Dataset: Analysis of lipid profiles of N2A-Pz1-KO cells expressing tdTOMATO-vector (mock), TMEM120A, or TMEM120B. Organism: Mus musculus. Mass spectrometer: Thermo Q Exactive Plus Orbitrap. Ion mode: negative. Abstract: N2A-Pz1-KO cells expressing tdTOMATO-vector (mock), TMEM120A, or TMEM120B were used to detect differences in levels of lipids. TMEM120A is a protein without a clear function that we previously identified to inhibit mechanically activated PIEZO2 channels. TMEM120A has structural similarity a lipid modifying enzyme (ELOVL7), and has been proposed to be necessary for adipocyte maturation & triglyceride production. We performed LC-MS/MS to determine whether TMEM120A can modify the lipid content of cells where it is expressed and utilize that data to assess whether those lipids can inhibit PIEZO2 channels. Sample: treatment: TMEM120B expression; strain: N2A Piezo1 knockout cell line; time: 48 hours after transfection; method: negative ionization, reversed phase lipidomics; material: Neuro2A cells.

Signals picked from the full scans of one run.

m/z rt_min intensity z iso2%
771.5204 12.35 6.9e5 1 16
732.4827 12.35 6.4e5 - -
593.5510 12.36 9.2e5 - -
615.5333 12.36 4.0e5 1 -
881.5215 12.38 3.4e5 - -
309.2797 12.39 2.8e7 - -
719.4875 12.39 8.6e5 - -
392.2860 12.39 3.7e5 - -
833.5197 12.39 2.1e6 1 -
405.2676 12.40 4.4e5 - -
371.2972 12.41 9.5e5 1 16
310.2830 12.42 6.2e6 1 -
391.2828 12.42 1.6e6 - -
857.5217 12.43 1.8e6 1 -
415.3043 12.43 9.0e5 1 -
459.3266 12.44 2.8e6 1 6
414.3078 12.44 4.3e5 - -
828.5638 12.45 8.9e5 1 14
520.3510 12.45 3.9e5 - -
758.5001 12.48 5.6e5 - -
227.0540 12.48 3.5e5 - -
519.3476 12.49 8.8e5 - -
907.5366 12.49 4.9e5 1 -
339.3266 12.49 4.6e5 - -
883.5370 12.51 7.2e6 1 -
965.5412 12.51 7.2e5 1 -
733.5509 12.51 8.5e5 1 11
822.5528 12.55 5.6e5 1 -
740.5469 12.57 3.3e6 1 10
635.4528 12.58 9.7e5 1 11
736.5140 12.58 4.1e6 - -
335.2954 12.58 2.4e6 1 3
297.2797 12.58 1.2e6 - -
738.5205 12.58 4.7e5 - -
818.5180 12.59 5.5e5 - -
737.5175 12.61 1.7e6 - -
855.5403 12.63 6.5e5 1 14
809.5196 12.63 4.2e5 - -
773.5359 12.64 8.9e6 1 13
666.4712 12.64 7.1e5 1 10
227.0540 12.64 4.5e5 - -
843.5427 12.65 5.1e5 1 13
759.5682 12.68 1.6e6 1 12
917.5390 12.69 3.9e5 - -
835.5350 12.70 4.8e6 - -
859.5376 12.70 1.7e6 1 -
837.5443 12.70 7.6e5 1 -
721.5034 12.70 4.9e5 1 -
869.5578 12.74 1.0e6 1 -
323.2953 12.75 3.6e5 1 -
784.5162 12.76 3.5e5 1 -
747.5186 12.79 6.5e6 1 10
762.5320 12.79 4.0e6 1 -
943.5571 12.79 1.3e6 1 17
829.5227 12.79 4.6e5 1 -
844.5343 12.79 4.4e5 - -
861.5530 12.80 1.9e7 1 15
799.5513 12.80 7.1e5 1 -
782.4974 12.81 7.3e5 1 -
760.5157 12.82 6.2e6 1 -
764.5377 12.82 4.4e5 - -
519.3475 12.83 1.1e6 1 11
909.5518 12.83 1.0e6 1 -
666.5091 12.84 4.1e5 - -
967.5565 12.85 1.7e6 1 -
886.5556 12.87 1.5e7 - -
885.5524 12.90 2.9e7 - -
353.3422 12.91 6.5e5 - -
566.4425 12.91 3.6e5 1 -
873.5529 12.93 5.8e5 1 -
821.5561 12.93 4.8e5 1 12
911.5678 12.94 1.7e6 1 -
856.5146 12.95 5.3e5 - -
849.5529 12.95 3.8e5 - -
373.3129 12.96 8.5e5 - -
808.5133 12.96 4.3e5 - -
311.2954 12.96 1.6e7 1 2
393.2984 12.96 4.8e5 1 -
834.5304 12.97 4.7e6 - -
786.5310 12.97 3.7e6 1 -
417.3200 12.97 5.6e5 - -
810.5309 12.98 1.9e6 1 -
647.4655 12.98 5.6e5 1 11
365.3423 13.02 7.0e5 1 -
367.3579 13.02 1.8e6 1 -
858.5308 13.02 3.8e5 - -
836.5486 13.04 3.9e6 1 -
746.5348 13.04 6.0e5 1 -
801.5669 13.05 1.7e6 1 -
227.0540 13.05 3.7e5 - -
823.5988 13.06 3.8e5 - -
337.3110 13.07 6.4e6 1 3
843.5880 13.07 1.4e6 1 15
673.4828 13.07 1.0e6 1 11
761.5840 13.08 1.6e7 1 11
867.5830 13.08 5.6e5 - -
876.5719 13.08 5.2e5 1 -
664.4191 13.08 4.6e5 1 -
737.5377 13.08 3.9e5 - -
871.5735 13.09 1.7e6 1 16
847.5742 13.09 5.2e5 - -
764.5927 13.09 3.6e5 - -
875.5685 13.10 8.5e5 - -
887.5678 13.11 1.4e7 1 -
866.5793 13.11 1.2e6 - -
846.5510 13.13 1.2e6 1 -
969.5724 13.13 5.5e5 1 -
945.5727 13.13 5.1e5 1 17
764.5470 13.14 1.7e7 1 11
863.5685 13.14 1.3e7 1 14
826.5615 13.14 3.6e5 1 -
812.5467 13.15 1.7e6 1 -
749.5369 13.15 5.1e5 - -
824.6035 13.15 1.4e6 1 13
796.6550 13.16 1.6e6 1 14
913.5833 13.16 1.1e6 1 -
699.4981 13.16 6.2e5 1 17
363.3266 13.18 9.4e5 - -
759.5847 13.19 3.5e5 1 -
758.5816 13.22 6.4e5 - -
788.5468 13.22 1.8e7 1 -
775.5518 13.22 4.9e6 1 9
568.4945 13.22 9.2e5 1 -
381.3736 13.22 6.2e5 - -
787.5993 13.22 5.3e5 - -
723.4979 13.24 5.0e5 - -
736.4929 13.24 4.7e5 1 -
325.3110 13.25 6.0e5 1 -
838.5642 13.26 1.8e6 1 -
748.9494 13.27 3.4e5 2 -
790.5619 13.29 3.4e7 1 12
889.5836 13.29 1.0e7 1 -
851.6245 13.29 3.8e5 1 -
872.5658 13.30 1.8e6 1 13
852.2959 13.33 6.6e5 1 -
852.5793 13.33 5.7e5 1 -
790.2793 13.34 7.4e6 - -
850.6212 13.34 7.6e5 - -
793.5368 13.34 5.0e5 - -
766.5186 13.34 4.9e5 - -
862.3377 13.36 3.5e5 - -
814.5620 13.37 2.2e6 - -
792.2852 13.38 4.2e5 - -
761.9571 13.38 3.8e5 2 -
816.5774 13.39 1.7e7 1 -
594.5100 13.39 1.5e6 1 10
766.2352 13.39 9.6e5 1 -
778.5630 13.39 6.8e5 1 14
819.5861 13.40 5.0e5 1 -
898.5813 13.41 1.1e6 1 17
840.5796 13.41 3.0e6 - -
791.2823 13.41 2.5e6 - -
688.4935 13.41 2.1e6 1 11
750.5681 13.44 3.8e6 - -
841.5829 13.44 1.6e6 - -
597.4845 13.45 7.9e5 1 8
849.5895 13.45 6.7e5 - -
815.5653 13.46 1.2e6 - -
582.5101 13.46 5.5e5 - -
570.4658 13.46 5.2e5 - -
762.5104 13.47 2.5e6 - -
751.5715 13.47 1.7e6 1 -
915.5993 13.47 8.0e5 - -
793.2534 13.47 4.1e5 1 -
803.5653 13.47 4.0e5 - -
811.6215 13.47 6.4e6 1 12
536.3562 13.47 7.1e5 1 -
716.5149 13.47 6.1e5 - -
535.3600 13.47 4.3e5 - -
701.5139 13.49 1.2e6 1 -
501.4157 13.49 6.2e5 - -
810.6153 13.49 4.4e5 - -
798.5673 13.49 4.4e5 1 -
861.3617 13.49 3.8e5 1 -
738.5086 13.50 6.2e6 1 10
714.5089 13.50 5.7e6 1 -
866.5950 13.50 3.0e6 1 -
804.5778 13.50 2.6e6 1 15
891.5945 13.50 1.8e6 - -
774.5679 13.50 1.6e6 1 -
203.0326 13.50 1.2e6 1 -
763.5139 13.50 1.2e6 - -
489.3754 13.50 9.5e5 1 -
465.3311 13.50 7.3e5 1 35
875.6050 13.50 5.1e5 - -
916.6025 13.50 4.5e5 - -
725.5136 13.50 4.4e5 1 -
585.4846 13.50 4.4e5 - -
852.2727 13.51 3.4e5 - -
718.3156 13.52 1.8e6 1 7
722.5139 13.52 6.2e5 1 14
788.5261 13.53 3.1e6 1 -
860.3584 13.53 1.1e6 - -
892.6047 13.53 9.4e5 - -
325.1841 13.53 7.7e5 - -
894.6103 13.53 6.0e5 1 17
842.5951 13.53 4.4e6 1 -
339.3266 13.54 6.4e6 1 3
789.6148 13.54 2.6e6 1 13
709.5529 13.54 7.9e5 1 12
